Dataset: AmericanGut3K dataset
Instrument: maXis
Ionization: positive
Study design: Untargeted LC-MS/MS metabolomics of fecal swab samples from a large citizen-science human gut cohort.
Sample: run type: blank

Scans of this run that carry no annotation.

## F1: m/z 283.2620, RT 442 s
83.041	10
83.081	9
97.104	12
143.142	7
165.170	10
181.049	12
231.896	10
242.819	5
267.195	8
283.260	100

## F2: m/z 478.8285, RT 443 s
87.046	6
89.058	14
95.085	5
133.083	17
177.107	6
255.228	6
267.173	4
283.263	100
284.267	15

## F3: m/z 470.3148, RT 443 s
81.072	4
89.061	8
95.082	10
133.084	6
239.237	6
240.233	5
283.262	100
284.268	22
377.206	6
470.313	5

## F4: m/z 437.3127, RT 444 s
89.059	17
98.982	14
133.084	28
177.108	13
221.137	8
243.141	5
283.263	100
284.263	19
377.267	9
434.771	6

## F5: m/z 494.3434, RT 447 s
89.059	74
124.077	14
133.082	43
177.112	60
255.229	100
265.252	25
283.262	26
309.275	91
310.283	28
313.229	15

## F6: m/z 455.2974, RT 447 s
81.069	10
95.084	8
121.100	9
157.096	11
187.024	10
257.243	14
283.266	29
326.179	11
396.745	12
455.298	100

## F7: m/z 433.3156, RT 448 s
98.982	22
111.120	11
119.083	6
125.095	5
137.129	7
255.230	100
256.232	13
257.223	5
283.261	12
433.315	5

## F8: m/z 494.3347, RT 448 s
89.059	18
133.085	34
177.110	14
221.143	7
255.232	21
265.160	7
283.261	100
284.265	30
309.278	41
310.280	8

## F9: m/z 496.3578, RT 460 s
81.069	6
89.058	18
99.079	8
117.087	8
133.085	22
175.127	9
177.110	7
283.262	100
284.265	19
477.373	18

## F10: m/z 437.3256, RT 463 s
81.067	2
97.102	2
98.983	17
167.146	2
284.257	2
301.265	2
375.322	2
417.038	2
435.318	3
437.324	100

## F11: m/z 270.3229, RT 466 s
85.102	100

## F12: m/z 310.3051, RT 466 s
81.068	20
89.059	22
110.106	26
111.118	26
115.091	21
135.119	21
161.087	23
268.303	23
295.950	43
310.309	100

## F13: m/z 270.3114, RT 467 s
85.086	3
85.100	9
86.106	3
99.115	2
109.099	3
128.967	3
151.149	4
220.872	3
228.228	2
270.314	100

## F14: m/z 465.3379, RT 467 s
109.102	52
133.087	50
135.113	45
137.136	100
191.185	63
348.335	44
353.208	53
390.113	50
405.312	97
463.289	48

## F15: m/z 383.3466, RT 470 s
107.086	9
109.100	100
127.108	23
139.145	9
177.112	14
239.241	14
338.338	16
339.335	11
365.330	11
381.291	11

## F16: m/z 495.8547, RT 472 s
89.059	18
133.080	11
171.137	16
172.142	7
177.112	8
221.135	8
227.195	18
311.295	100
312.299	17
494.312	19

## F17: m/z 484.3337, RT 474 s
89.059	16
133.085	6
146.112	5
166.088	6
171.135	8
177.112	9
188.100	6
311.293	100
312.295	24
481.261	7

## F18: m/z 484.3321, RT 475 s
85.101	7
89.061	8
133.084	9
166.086	5
210.116	6
267.268	12
311.293	100
312.299	20
351.207	5

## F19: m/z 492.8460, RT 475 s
89.058	13
133.085	11
177.112	10
267.268	4
297.279	5
311.293	100
312.295	19

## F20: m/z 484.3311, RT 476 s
81.068	6
85.098	6
89.060	13
133.085	11
188.103	9
267.268	10
311.295	100
312.298	31
313.303	7
464.406	6

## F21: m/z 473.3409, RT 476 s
89.059	31
109.103	4
124.080	5
133.085	24
177.111	13
221.135	7
267.269	5
311.293	100
312.295	25

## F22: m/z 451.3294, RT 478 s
81.071	7
87.044	9
89.058	30
133.086	29
177.112	15
221.135	7
227.202	9
267.267	7
311.294	100
312.296	22

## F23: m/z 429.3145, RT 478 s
89.057	25
95.082	7
117.090	6
133.084	47
163.150	7
221.139	11
227.200	13
311.293	100
312.307	7
426.772	6

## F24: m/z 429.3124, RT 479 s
86.093	11
89.058	33
91.084	12
95.083	13
123.113	11
133.083	57
155.096	12
175.095	11
311.293	100
312.299	49

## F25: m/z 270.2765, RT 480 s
132.004	6
165.151	7
213.111	8
214.226	5
235.180	14
270.279	100

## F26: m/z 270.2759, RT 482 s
83.084	4
85.096	6
97.098	7
99.116	6
196.209	4
251.262	4
270.278	100

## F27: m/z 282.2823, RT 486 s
89.057	8
123.121	9
137.138	8
138.125	5
221.221	4
240.234	11
282.281	100

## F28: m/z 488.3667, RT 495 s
89.057	23
111.118	13
133.081	35
177.112	18
221.141	13
337.307	32
338.310	13
409.375	13
485.367	100
486.375	39

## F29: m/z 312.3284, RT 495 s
88.006	2
145.099	2
205.125	2
258.080	2
270.275	4
289.902	2
294.217	2
310.138	2
310.299	2
312.324	100

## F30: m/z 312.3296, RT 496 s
85.101	100
145.096	38
173.132	47
195.111	36
215.014	39
270.283	63

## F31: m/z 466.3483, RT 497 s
81.069	41
89.060	100
95.081	25
185.129	31
227.194	31
242.256	30
376.274	27
405.824	32
407.244	31
448.350	31

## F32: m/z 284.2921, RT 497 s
83.084	7
93.070	9
106.072	7
111.118	6
243.901	5
247.241	4
282.294	8
284.293	100

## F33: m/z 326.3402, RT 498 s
87.041	6
88.074	12
95.085	5
100.127	10
204.993	6
215.174	5
257.227	5
282.309	5
324.321	21
326.338	100

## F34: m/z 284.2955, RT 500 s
121.101	5
153.110	4
247.234	6
266.261	5
284.291	100

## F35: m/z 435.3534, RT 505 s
98.983	100
164.983	10
172.132	7
179.002	11
183.963	6
198.009	5
213.003	12
216.770	6
229.003	12
433.301	11

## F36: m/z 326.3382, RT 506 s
84.086	3
123.118	3
131.084	5
201.166	6
266.286	4
284.293	69
285.297	12
286.302	3
324.327	6
326.342	100

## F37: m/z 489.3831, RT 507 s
81.070	6
118.087	7
146.113	9
199.166	6
311.294	100
312.296	24
313.299	7
339.327	9
411.356	10
487.365	16

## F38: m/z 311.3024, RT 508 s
158.101	63
169.156	68
181.008	90
187.116	59
265.166	56
274.083	54
291.198	54
292.104	68
309.127	59
309.287	100

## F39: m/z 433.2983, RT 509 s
89.060	6
98.983	100
180.985	6
194.991	5
197.015	14
227.200	7
229.001	7
287.888	6
431.351	17
433.293	19

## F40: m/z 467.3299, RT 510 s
133.082	9
134.089	9
146.106	9
170.115	10
195.122	10
242.272	9
327.176	10
336.792	10
449.347	9
467.331	100

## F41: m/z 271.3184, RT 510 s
81.071	79
85.103	98
97.066	72
109.036	47
119.853	100
153.124	67
268.317	51

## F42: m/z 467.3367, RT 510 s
99.118	9
108.012	14
117.086	9
151.149	9
155.017	9
227.199	12
257.204	9
345.694	10
448.408	13
467.332	100

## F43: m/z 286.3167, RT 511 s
97.100	4
284.295	100

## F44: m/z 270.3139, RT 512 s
93.072	5
95.084	4
136.079	3
155.180	3
171.091	3
225.204	4
227.883	3
270.313	100

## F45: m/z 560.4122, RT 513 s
86.058	12
115.111	25
117.090	77
131.098	9
173.153	18
175.129	19
233.174	18
311.297	21
557.439	100
558.442	41

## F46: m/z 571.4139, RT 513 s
81.031	11
115.111	28
117.089	33
173.153	20
185.137	22
214.155	22
243.176	14
289.234	9
569.401	100
571.414	26

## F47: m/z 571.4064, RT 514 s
81.031	26
115.111	28
117.090	30
173.151	51
185.134	26
214.151	13
227.199	12
243.179	16
272.200	12
569.398	100

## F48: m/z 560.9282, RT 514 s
86.059	30
115.077	26
115.111	43
117.089	100
173.152	57
175.131	75
233.173	45
311.293	30
557.432	31
558.441	60

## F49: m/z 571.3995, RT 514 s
81.030	27
115.111	40
117.090	51
159.138	18
173.153	31
214.155	31
227.203	34
231.191	16
243.173	19
569.397	100

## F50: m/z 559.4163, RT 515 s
86.058	23
115.110	35
117.090	83
144.099	19
173.152	28
175.132	51
233.174	29
291.219	12
556.396	44
557.435	100

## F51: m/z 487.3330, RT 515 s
95.084	8
256.260	9
263.082	33
319.143	13
320.153	12
375.208	92
376.207	26
431.288	49
432.287	9
487.328	100

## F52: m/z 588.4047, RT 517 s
87.041	10
117.090	16
123.115	8
175.133	7
227.200	100
228.196	12
345.351	8
525.409	8
585.435	10
586.424	13

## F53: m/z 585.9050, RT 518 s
86.063	12
109.100	12
205.191	10
206.143	8
227.200	100
405.374	12
525.403	9
582.420	8
583.414	8
585.912	11

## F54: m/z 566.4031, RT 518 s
81.030	6
86.060	6
175.132	6
227.200	100
228.203	8
233.174	6
255.234	13
310.278	6
311.305	6
407.288	6

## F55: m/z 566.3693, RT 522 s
101.093	10
175.133	10
227.201	34
233.168	10
255.233	15
282.281	26
283.267	10
310.316	18
563.357	12
566.374	100

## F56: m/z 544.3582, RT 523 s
115.076	20
146.111	14
227.202	52
228.206	20
233.179	11
255.231	16
283.258	13
483.859	10
542.391	11
544.357	100

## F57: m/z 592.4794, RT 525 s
115.110	46
117.090	66
171.135	54
173.152	38
175.132	47
199.168	75
227.200	100
233.177	20
255.230	79
592.482	60

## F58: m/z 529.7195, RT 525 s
117.089	100
171.137	13
175.131	62
176.134	24
191.182	14
199.169	18
227.202	56
233.177	33
311.295	18
527.425	12

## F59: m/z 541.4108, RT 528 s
133.088	13
268.001	9
283.280	16
301.301	12
314.734	12
346.973	9
538.534	9
538.938	9
539.445	10
541.407	100

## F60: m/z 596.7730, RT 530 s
81.031	37
86.059	42
87.041	39
117.057	59
117.089	100
227.202	97
233.172	39
310.306	99
311.319	42
594.597	39

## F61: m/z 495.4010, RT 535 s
81.066	10
98.983	100
140.143	12
171.139	11
260.024	9
267.171	43
435.368	22
492.548	27
493.555	16
495.408	11

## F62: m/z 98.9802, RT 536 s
88.077	10
98.982	100

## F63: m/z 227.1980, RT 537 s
83.085	6
183.172	7
184.208	6
209.160	6
211.171	10
227.201	100

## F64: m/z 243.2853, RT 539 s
85.101	96
90.945	27
196.130	17
243.286	100

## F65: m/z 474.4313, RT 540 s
85.100	8
98.983	100
153.000	5
267.171	22
376.291	5
435.363	18
436.370	7
471.329	6
472.336	8
474.427	21

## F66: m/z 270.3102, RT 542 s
123.080	3
270.314	100

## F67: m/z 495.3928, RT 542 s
81.070	6
98.982	100
149.135	7
191.094	7
267.167	12
271.241	6
371.023	6
435.356	25
436.358	9
493.217	12

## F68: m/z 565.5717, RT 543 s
281.294	9
282.278	47
283.280	14
299.304	8
300.305	5
309.327	11
310.310	49
311.314	14
327.337	16
565.569	100

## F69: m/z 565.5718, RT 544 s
281.295	17
282.279	100
283.278	16
299.302	10
309.328	8
310.310	80
311.314	20
312.315	4
327.339	13
565.565	85

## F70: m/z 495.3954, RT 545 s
98.984	100
116.991	5
255.231	17
267.169	19
285.175	11
435.333	9
435.371	6
435.387	7
458.359	8
493.316	6

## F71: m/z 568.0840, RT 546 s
175.132	13
281.292	13
282.279	69
283.282	14
299.306	20
310.309	65
311.314	15
327.333	16
565.567	100
566.568	50

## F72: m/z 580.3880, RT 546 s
117.092	25
157.116	13
186.124	29
227.199	34
255.230	33
256.236	14
273.183	14
409.280	15
547.057	13
580.393	100

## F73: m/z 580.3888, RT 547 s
117.089	10
149.133	8
175.133	10
186.125	14
215.146	11
227.198	14
255.230	11
280.261	8
577.906	11
580.388	100

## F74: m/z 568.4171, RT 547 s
117.088	19
175.133	14
282.277	71
283.281	25
299.306	21
309.324	19
310.310	100
311.314	21
565.566	92
566.569	46

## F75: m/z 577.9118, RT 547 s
81.030	55
117.089	100
118.090	48
175.128	54
186.120	47
227.197	42
233.174	37
259.858	36
575.367	36
575.412	42

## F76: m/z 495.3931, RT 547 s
98.983	100
200.170	4
255.110	5
267.174	14
268.178	5
283.189	6
435.358	16
436.360	14
492.541	15
493.404	6

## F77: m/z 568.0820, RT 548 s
117.090	25
175.130	26
282.278	73
283.281	21
299.303	19
310.309	68
311.313	16
327.335	17
565.568	100
566.570	57

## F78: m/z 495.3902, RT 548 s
98.983	100
116.994	6
155.015	4
157.959	4
223.114	4
267.171	10
308.198	5
435.360	15
436.379	10
492.569	4

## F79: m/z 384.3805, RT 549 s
87.061	13
111.078	10
114.090	9
135.120	14
203.122	10
328.317	63
329.324	29
338.347	15
341.349	11
382.404	100

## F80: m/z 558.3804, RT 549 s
87.043	15
124.086	100
227.201	25
279.186	14
367.358	17
374.375	11
503.327	16
556.374	28
556.416	11
558.376	43

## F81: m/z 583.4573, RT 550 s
79.056	7
97.100	7
117.091	18
215.144	8
255.237	6
412.938	7
580.383	11
580.472	7
581.522	7
583.458	100

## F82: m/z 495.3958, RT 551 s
87.044	6
98.984	100
173.127	5
195.120	5
267.168	21
434.439	5
435.359	28
436.363	5
475.414	6
493.559	5

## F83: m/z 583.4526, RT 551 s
175.131	18
186.112	10
299.307	6
302.206	6
401.420	9
466.815	7
580.545	6
581.296	8
581.438	69
583.456	100

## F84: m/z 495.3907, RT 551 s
98.983	100
115.053	6
157.127	8
229.213	5
255.226	5
267.168	29
302.277	6
435.353	42
457.346	11
493.549	10

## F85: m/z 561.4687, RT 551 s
124.081	13
227.200	65
281.289	15
282.279	70
299.303	10
309.323	15
310.309	100
367.358	26
558.876	9
559.376	23

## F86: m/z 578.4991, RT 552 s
81.031	30
117.090	29
123.114	25
175.133	31
215.147	33
227.200	100
228.201	27
296.259	27
367.358	26
576.497	39

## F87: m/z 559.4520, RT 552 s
124.086	11
227.200	100
228.201	20
367.361	7

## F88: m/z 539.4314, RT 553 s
231.156	13
281.282	25
282.279	90
283.274	18
299.305	13
300.294	18
311.297	12
536.361	15
537.534	69
539.427	100

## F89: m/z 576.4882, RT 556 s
137.106	10
199.170	13
209.194	11
227.199	100
228.206	17
282.276	10
283.268	15
573.356	20
573.397	27
574.369	16

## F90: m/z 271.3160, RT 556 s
85.101	39
138.060	10
195.179	9
226.218	10
230.793	8
271.318	100

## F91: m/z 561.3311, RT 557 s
124.088	12
171.136	12
227.202	100
228.200	39
259.175	9
281.303	18
282.278	88
310.307	73
559.380	45
561.325	68

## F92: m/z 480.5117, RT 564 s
87.043	12
98.986	11
137.126	5
171.101	4
228.233	11
256.259	11
257.263	7
325.288	5
465.378	6
480.517	100

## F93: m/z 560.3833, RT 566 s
87.048	31
124.086	85
125.069	27
177.142	29
251.161	24
310.307	32
310.342	37
355.235	30
501.388	25
560.385	100

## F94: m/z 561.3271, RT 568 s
123.098	8
124.085	24
281.294	7
282.277	25
299.308	13
309.332	13
310.306	40
311.292	8
559.380	89
561.323	100

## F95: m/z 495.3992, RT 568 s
89.060	7
98.982	100
161.092	5
171.138	10
203.132	6
267.172	17
435.359	21
436.358	5
481.415	5
492.554	5

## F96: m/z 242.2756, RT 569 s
86.102	100

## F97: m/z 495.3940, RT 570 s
87.042	5
98.983	100
116.995	8
267.168	14
435.357	16
492.517	4
493.235	5

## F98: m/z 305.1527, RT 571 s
83.051	9
115.068	6
305.155	100

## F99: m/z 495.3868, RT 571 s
80.970	5
87.042	7
98.983	100
116.994	13
121.100	6
199.152	6
267.164	13
268.176	9
435.363	10
493.547	5

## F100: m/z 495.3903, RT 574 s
98.983	100
116.991	10
267.167	22
284.264	6
286.153	7
424.721	17
435.358	43
493.224	9
493.352	6
493.504	6
